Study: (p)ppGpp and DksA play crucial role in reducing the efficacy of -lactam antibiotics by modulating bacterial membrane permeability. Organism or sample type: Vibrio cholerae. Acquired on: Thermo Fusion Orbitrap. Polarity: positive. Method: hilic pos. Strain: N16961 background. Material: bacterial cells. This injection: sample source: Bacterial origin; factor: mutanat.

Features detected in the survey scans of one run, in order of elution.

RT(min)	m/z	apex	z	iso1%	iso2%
16.82	284.8053	5.9e3	-	-	-
16.85	94.9297	5.7e4	-	-	-
16.85	469.2772	7.4e3	-	-	-
16.85	141.0911	7.2e3	-	-	-
16.85	368.8621	5.9e3	-	-	-
16.85	145.1336	5.6e3	-	-	-
16.85	376.9288	5.4e3	-	-	-
16.88	262.9780	7.1e3	-	-	-
16.88	276.2533	7.1e3	-	-	-
16.91	483.0760	1.6e4	-	-	-
16.91	102.0551	6.8e3	-	-	-
16.94	200.0230	7.4e4	-	-	-
16.94	368.7224	7.3e3	-	-	-
16.94	331.2844	7.1e3	-	-	-
16.97	180.1594	1.3e4	-	-	-
16.97	408.6261	5.5e3	-	-	-
17.05	186.0431	5.5e3	-	-	-
17.08	253.1799	5.6e3	-	-	-
17.08	185.0921	5.3e3	-	-	-
17.11	184.0455	2.8e4	-	-	-
17.11	195.1228	1.2e4	-	-	-
17.14	170.1176	5.5e3	-	-	-
17.17	446.1194	3.2e4	-	-	-
17.17	448.1168	6.7e3	-	-	-
17.17	123.1169	5.7e3	-	-	-
17.20	163.1329	8.1e4	-	-	-
17.20	123.0846	5.6e3	-	-	-
17.20	484.0762	5.6e3	-	-	-
17.20	190.1074	5.5e3	-	-	-
17.23	125.0962	8.9e3	-	-	-
17.23	179.1278	6.2e3	-	-	-
17.23	177.0546	5.2e3	-	-	-
17.26	195.1228	1.0e4	-	-	-
17.26	286.2378	7.3e3	-	-	-
17.26	171.1016	6.4e3	-	-	-
17.26	252.9189	5.6e3	-	-	-
17.29	122.0813	8.6e4	-	-	-
17.29	213.1849	9.1e3	-	-	-
17.32	218.0336	1.4e4	-	-	-
17.32	159.1128	1.2e4	-	-	-
17.32	201.0264	7.4e3	-	-	-
17.38	140.1152	1.6e4	-	-	-
17.38	143.1067	1.4e4	-	-	-
17.38	125.0710	8.3e3	-	-	-
17.38	134.0812	7.4e3	-	-	-
17.41	466.1485	7.0e3	-	-	-
17.44	124.0394	4.6e4	-	-	-
17.47	124.0244	7.7e3	-	-	-
17.50	185.1536	1.1e4	-	-	-
17.50	214.8499	5.5e3	-	-	-
17.56	132.0656	1.0e4	-	-	-
17.59	274.8266	5.2e3	-	-	-
17.62	226.1590	6.6e3	-	-	-
17.64	181.1223	6.6e3	-	-	-
17.64	268.1041	5.7e3	-	-	-
17.70	195.1228	1.2e4	-	-	-
17.70	177.1122	5.9e3	-	-	-
17.70	110.0601	5.4e3	-	-	-
17.73	158.9965	1.3e4	-	-	-
17.73	263.2493	7.4e3	-	-	-
17.73	326.8515	5.5e3	-	-	-
17.76	465.1427	6.5e4	-	-	-
17.76	94.9297	5.6e4	-	-	-
17.76	195.0877	5.8e3	-	-	-
17.79	211.1693	5.6e3	-	-	-
17.82	447.1166	2.4e4	-	-	-
17.82	81.0700	1.2e4	-	-	-
17.82	348.3109	6.6e3	-	-	-
17.82	173.1173	6.2e3	-	-	-
17.82	98.9189	6.0e3	-	-	-
17.82	115.0885	5.3e3	-	-	-
17.85	137.1325	3.8e4	-	-	-
17.85	167.1067	7.7e3	-	-	-
17.85	185.0464	5.9e3	-	-	-
17.85	170.1176	5.4e3	-	-	-
17.88	219.0176	1.3e4	-	-	-
17.88	169.1223	8.8e3	-	-	-
17.88	352.7618	8.0e3	-	-	-
17.88	283.2632	5.8e3	-	-	-
17.91	111.1169	2.1e4	-	-	-
17.91	73.0649	9.6e3	-	-	-
17.91	112.0758	8.4e3	-	-	-
17.91	87.0442	6.7e3	-	-	-
17.91	253.2163	5.5e3	-	-	-
17.91	217.0496	5.5e3	-	-	-
17.94	466.1397	2.4e4	-	-	-
17.94	98.9755	1.5e4	-	-	-
17.94	371.1013	1.5e4	-	-	-
17.94	195.1227	1.1e4	-	-	-
17.94	118.0686	9.8e3	-	-	-
17.94	157.0860	6.1e3	-	-	-
17.97	139.0754	1.6e4	-	-	-
18.00	113.0710	7.3e3	-	-	-
18.00	269.2476	6.1e3	-	-	-
18.03	141.0053	5.6e3	-	-	-
18.06	255.2319	1.4e4	-	-	-
18.06	127.1118	6.6e3	-	-	-
18.09	141.1638	2.0e4	-	-	-
18.09	104.0707	1.1e4	-	-	-
18.09	276.2533	8.6e3	-	-	-
18.09	183.1380	6.8e3	-	-	-
18.09	274.2459	5.6e3	-	-	-
18.12	199.1693	6.9e4	-	-	-
18.12	79.0214	4.5e4	-	-	-
18.12	160.0455	7.4e3	-	-	-
18.15	305.2516	1.9e4	-	-	-
18.15	183.1016	8.8e3	-	-	-
18.15	358.9801	5.6e3	-	-	-
18.18	177.0071	1.6e4	-	-	-
18.18	256.1908	6.5e3	-	-	-
18.24	287.2217	6.9e4	-	-	-
18.24	113.0598	6.6e3	-	-	-
18.27	128.0707	8.3e3	-	-	-
18.27	155.1431	8.0e3	-	-	-
18.27	223.1693	6.3e3	-	-	-
18.30	234.2428	1.6e4	-	-	-
18.30	202.0560	8.5e3	-	-	-
18.33	241.2162	1.1e4	-	-	-
18.33	234.1336	8.7e3	-	-	-
18.33	109.1013	7.9e3	-	-	-
18.33	537.1658	7.1e3	-	-	-
18.33	466.1489	6.1e3	-	-	-
18.33	137.1074	5.8e3	-	-	-
18.36	217.1071	2.2e4	-	-	-
18.36	195.1228	1.1e4	-	-	-
18.36	144.1020	6.6e3	-	-	-
18.39	136.0216	3.7e4	-	-	-
18.39	153.1274	2.3e4	-	-	-
18.39	153.0910	6.0e3	-	-	-
18.39	408.7229	5.6e3	-	-	-
18.42	288.2250	1.4e4	-	-	-
18.42	429.0890	7.9e3	-	-	-
18.42	448.1169	6.2e3	-	-	-
18.42	190.1074	5.7e3	-	-	-
18.45	171.1380	2.2e4	-	-	-
18.48	111.0805	9.0e3	-	-	-
18.51	227.2006	9.1e3	-	-	-
18.51	252.9189	5.3e3	-	-	-
18.54	127.0754	7.3e3	-	-	-
18.54	84.0445	6.8e3	-	-	-
18.57	328.7357	5.9e3	-	-	-
18.60	239.2006	6.1e3	-	-	-
18.60	114.0550	5.9e3	-	-	-
18.62	138.9195	7.3e3	-	-	-
18.62	185.1172	7.1e3	-	-	-
18.62	190.1074	5.4e3	-	-	-
18.65	207.1744	9.8e3	-	-	-
18.65	197.1536	9.2e3	-	-	-
18.65	334.8646	6.3e3	-	-	-
18.68	155.1067	8.5e3	-	-	-
18.68	544.5119	5.3e3	-	-	-
18.71	195.1228	1.2e4	-	-	-
18.71	136.0758	9.3e3	-	-	-
18.71	274.2741	6.7e3	-	-	-
18.74	217.2162	8.8e3	-	-	-
18.77	175.1329	1.3e4	-	-	-
18.77	215.1642	9.4e3	-	-	-
18.77	146.0812	9.1e3	-	-	-
18.77	151.1118	8.3e3	-	-	-
18.77	143.0816	5.8e3	-	-	-
18.83	75.0918	1.4e4	-	-	-
18.83	133.0860	1.1e4	-	-	-
18.83	129.0911	5.7e3	-	-	-
18.86	152.1282	1.2e4	-	-	-
18.86	263.2493	8.1e3	-	-	-
18.86	392.2878	5.9e3	-	-	-
18.89	204.2264	8.2e3	-	-	-
18.89	457.2716	7.4e3	-	-	-
18.89	306.2639	7.1e3	-	-	-
18.89	334.7903	5.9e3	-	-	-
18.89	246.7896	5.4e3	-	-	-
18.89	217.0496	5.2e3	-	-	-
18.92	200.1281	6.6e3	-	-	-
18.92	144.0656	6.1e3	-	-	-
18.92	467.1405	6.1e3	-	-	-
18.95	410.7203	5.8e3	-	-	-
18.95	252.8627	5.4e3	-	-	-
19.01	71.0857	1.5e4	-	-	-
19.04	131.0816	1.9e4	-	-	-
19.04	116.0166	1.4e4	-	-	-
19.04	263.2494	8.3e3	-	-	-
19.10	200.1726	1.1e4	-	-	-
19.10	122.0601	5.9e3	-	-	-
19.10	162.0761	5.3e3	-	-	-
19.16	138.1359	5.4e3	-	-	-
19.16	378.6750	5.4e3	-	-	-
19.16	187.1329	5.3e3	-	-	-
19.22	386.6940	5.8e3	-	-	-
19.22	294.2914	5.3e3	-	-	-
19.25	123.0554	4.0e4	-	-	-
19.25	318.8427	8.3e3	-	-	-
19.25	239.1490	5.4e3	-	-	-
19.25	266.8392	5.3e3	-	-	-
19.27	297.2173	2.6e4	1	20	-
19.27	209.1536	7.7e3	-	-	-
19.27	168.1230	6.5e3	-	-	-
19.27	126.0914	5.4e3	-	-	-
19.30	174.1124	7.3e3	-	-	-
19.33	151.0965	1.4e4	-	-	-
19.33	195.1228	1.4e4	-	-	-
19.33	272.2221	9.3e3	-	-	-
19.33	114.0663	7.2e3	-	-	-
19.33	286.7765	5.5e3	-	-	-
19.33	213.1486	5.2e3	-	-	-
19.36	166.0863	1.6e4	-	-	-
19.36	116.0707	1.4e4	-	-	-
19.36	271.2268	1.4e4	-	-	-
19.36	284.8054	6.9e3	-	-	-
19.36	276.2533	6.1e3	-	-	-
19.36	466.1488	5.7e3	-	-	-
19.36	315.2531	5.7e3	-	-	-
19.39	194.1176	4.1e4	-	-	-
19.39	375.0794	1.3e4	-	-	-
19.39	337.2139	8.3e3	-	-	-
19.39	289.1412	6.4e3	-	-	-
19.42	389.0950	4.1e4	-	-	-
19.42	299.2581	2.1e4	-	-	-
19.42	373.1212	1.2e4	-	-	-
19.42	440.2678	9.1e3	-	-	-
19.42	227.1754	7.4e3	-	-	-
19.42	447.0537	6.1e3	-	-	-
19.45	463.0278	1.0e4	-	-	-
19.48	403.1108	2.9e4	-	-	-
19.48	465.0250	6.6e3	-	-	-
19.51	226.1802	1.3e4	-	-	-
19.51	222.1125	8.0e3	-	-	-
19.54	332.1623	4.3e4	1	22	-
19.54	176.0932	9.9e3	-	-	-
19.54	490.2649	9.1e3	-	-	-
19.54	173.0823	7.7e3	-	-	-
19.57	600.4682	6.7e4	1	30	-
19.57	484.2543	5.9e4	1	27	-
19.57	702.5364	5.2e4	1	34	-
19.57	644.4945	5.1e4	1	30	-
19.57	688.5206	3.3e4	-	-	-
19.57	746.5627	3.0e4	1	48	-
19.57	329.0052	2.5e4	-	-	-
19.57	484.3845	2.3e4	-	-	-
19.57	528.4108	2.1e4	-	-	-
19.57	440.3584	2.1e4	-	-	-
19.57	150.1125	2.1e4	-	-	-
19.57	818.3596	1.9e4	-	-	-
19.57	228.1959	1.8e4	-	-	-
19.57	732.5471	1.8e4	-	-	-
19.57	572.4372	1.8e4	-	-	-
19.57	194.1539	1.8e4	-	-	-
19.57	660.4895	1.8e4	-	-	-
19.57	790.5886	1.7e4	-	-	-
19.57	616.4633	1.7e4	-	-	-
19.57	330.2639	1.2e4	-	-	-
19.57	776.5731	1.2e4	-	-	-
19.57	498.4004	1.1e4	-	-	-
19.57	505.1836	1.0e4	-	-	-
19.57	839.2886	9.0e3	-	-	-
19.57	331.0022	8.6e3	-	-	-
19.57	542.4266	7.2e3	-	-	-
19.57	804.6043	7.2e3	-	-	-
19.57	314.2691	7.0e3	-	-	-
19.57	324.7115	6.2e3	-	-	-
19.57	110.0714	5.8e3	-	-	-
19.60	468.3897	8.3e4	1	23	-
19.60	658.5102	7.9e4	1	35	-
19.60	512.4159	7.8e4	1	31	-
19.60	556.4421	7.3e4	1	32	-
19.60	540.4471	7.3e4	1	26	-
19.60	343.2956	7.0e4	1	24	-
19.60	584.4734	6.3e4	1	32	-
19.60	432.2382	6.0e4	1	29	-
19.60	424.3634	5.4e4	-	-	-
19.60	628.4997	4.7e4	-	-	-
19.60	205.0859	4.5e4	-	-	-
19.60	546.4002	3.5e4	1	36	-
19.60	502.3739	3.2e4	-	-	-
19.60	672.5261	3.2e4	1	31	-
19.60	415.2117	3.1e4	1	29	-
19.60	634.4528	2.9e4	-	-	-
19.60	346.2773	2.7e4	-	-	-
19.60	590.4266	2.6e4	-	-	-
19.60	678.4787	2.5e4	-	-	-
19.60	716.5518	2.4e4	1	32	-
19.60	327.0082	2.2e4	-	-	-
19.60	238.1802	2.0e4	-	-	-
19.60	278.1752	1.9e4	-	-	-
19.60	620.4375	1.9e4	-	-	-
19.60	459.3085	1.8e4	-	-	-
19.60	591.3872	1.5e4	-	-	-
19.60	267.1721	1.5e4	-	-	-
19.60	576.4109	1.5e4	-	-	-
19.60	209.1649	1.5e4	-	-	-
19.60	288.2533	1.4e4	-	-	-
19.60	635.4131	1.3e4	-	-	-
19.60	212.1645	1.2e4	-	-	-
19.60	532.3846	1.2e4	-	-	-
19.60	403.2326	1.2e4	-	-	-
19.60	316.2848	1.1e4	-	-	-
19.60	760.5785	1.1e4	-	-	-
19.60	377.3262	1.1e4	-	-	-
19.60	766.5314	1.1e4	-	-	-
19.60	368.2199	1.0e4	-	-	-
19.60	394.2896	1.0e4	-	-	-
19.60	310.2014	9.7e3	-	-	-
19.60	351.3300	8.7e3	-	-	-
19.60	502.2437	8.3e3	-	-	-
19.60	111.0666	7.0e3	-	-	-
19.60	174.0775	6.1e3	-	-	-
19.60	227.2006	5.5e3	-	-	-
19.60	124.0870	5.4e3	-	-	-
19.63	496.4209	6.8e4	1	28	-
19.63	452.3947	6.7e4	1	28	-
19.63	394.3529	5.2e4	1	26	-
19.63	293.1748	4.9e4	1	25	-
19.63	315.1227	4.5e4	-	-	-
19.63	169.1336	4.1e4	-	-	-
19.63	353.0787	3.9e4	-	-	-
19.63	473.2648	3.5e4	1	33	-
19.63	408.3685	3.5e4	-	-	-
19.63	371.3265	3.4e4	-	-	-
19.63	380.3371	3.1e4	-	-	-
19.63	307.1904	3.1e4	-	-	-
19.63	163.0754	3.0e4	-	-	-
19.63	208.1696	2.9e4	-	-	-
19.63	210.1853	2.0e4	-	-	-
19.63	381.1100	1.9e4	-	-	-
19.63	458.3477	1.9e4	-	-	-
19.63	364.3421	1.8e4	-	-	-
19.63	503.3345	1.8e4	-	-	-
19.63	306.3003	1.7e4	-	-	-
19.63	547.3610	1.5e4	-	-	-
19.63	223.0965	1.2e4	-	-	-
19.63	313.1435	1.2e4	-	-	-
19.63	98.0714	1.2e4	-	-	-
19.63	458.3841	1.2e4	-	-	-
19.63	272.2585	1.1e4	-	-	-
19.63	453.1677	1.0e4	-	-	-
19.63	321.2061	9.8e3	-	-	-
19.63	303.2895	9.6e3	-	-	-
19.63	320.3160	8.9e3	-	-	-
19.63	75.0554	8.7e3	-	-	-
19.63	294.2065	8.2e3	-	-	-
19.63	269.0270	7.8e3	-	-	-
19.63	382.3317	7.2e3	-	-	-
19.66	356.3524	7.7e4	1	23	-
19.66	332.1493	3.8e4	1	17	-
19.66	343.1541	3.7e4	1	22	-
19.66	149.0597	3.5e4	-	-	-
19.66	352.3211	2.4e4	-	-	-
19.66	318.2064	2.1e4	-	-	-
19.66	360.1806	2.0e4	-	-	-
19.66	402.9556	1.7e4	-	-	-
19.66	428.3372	1.6e4	-	-	-
19.66	507.2279	1.6e4	-	-	-
19.66	298.0575	1.4e4	-	-	-
19.66	148.0250	1.4e4	-	-	-
19.66	237.1962	1.3e4	-	-	-
19.66	701.0053	1.3e4	-	-	-
19.66	404.9556	1.3e4	-	-	-
19.66	356.3159	1.3e4	-	-	-
19.66	335.0141	1.2e4	-	-	-
19.66	425.3051	1.2e4	-	-	-
19.66	88.0217	1.2e4	-	-	-
19.66	399.3582	1.1e4	-	-	-
19.66	300.2898	1.0e4	-	-	-
19.66	336.3261	9.5e3	-	-	-
19.66	410.3744	6.5e3	-	-	-
19.66	390.2770	5.2e3	-	-	-
19.69	338.3418	6.6e4	1	22	-
19.69	367.2381	5.7e4	1	28	-
19.69	384.3473	5.3e4	1	26	-
19.69	251.9811	5.0e4	-	-	-
19.69	394.3083	4.1e4	1	31	-
19.69	388.3422	3.8e4	1	20	-
19.69	429.2403	3.7e4	1	41	-
19.69	409.2716	3.7e4	1	21	-
19.69	125.1074	3.4e4	-	-	-
19.69	414.4055	2.6e4	-	-	-
19.69	253.9795	2.1e4	-	-	-
19.69	442.4004	2.0e4	-	-	-
19.69	191.1040	1.7e4	-	-	-
19.69	311.1643	6.8e3	-	-	-
19.72	422.3032	2.2e4	1	26	-
19.72	457.2716	1.0e4	-	-	-
19.72	399.3470	9.6e3	-	-	-
19.72	224.1070	8.6e3	-	-	-
19.72	384.7723	8.6e3	-	-	-
19.72	122.0965	8.3e3	-	-	-
19.72	449.3376	8.3e3	-	-	-
19.72	641.4446	7.5e3	-	-	-
19.72	416.3736	7.2e3	-	-	-
19.72	366.7307	6.7e3	-	-	-
19.75	424.6969	6.8e3	-	-	-
19.75	546.6534	5.4e3	-	-	-
19.78	353.2225	4.3e4	1	30	-
19.78	531.4079	3.5e4	-	-	-
19.78	444.4049	1.4e4	-	-	-
19.78	447.3471	1.2e4	-	-	-
19.78	269.0995	1.1e4	-	-	-
19.78	170.1540	1.0e4	-	-	-
19.78	203.0855	8.3e3	-	-	-
19.78	292.7980	6.6e3	-	-	-
19.78	465.3341	6.4e3	-	-	-
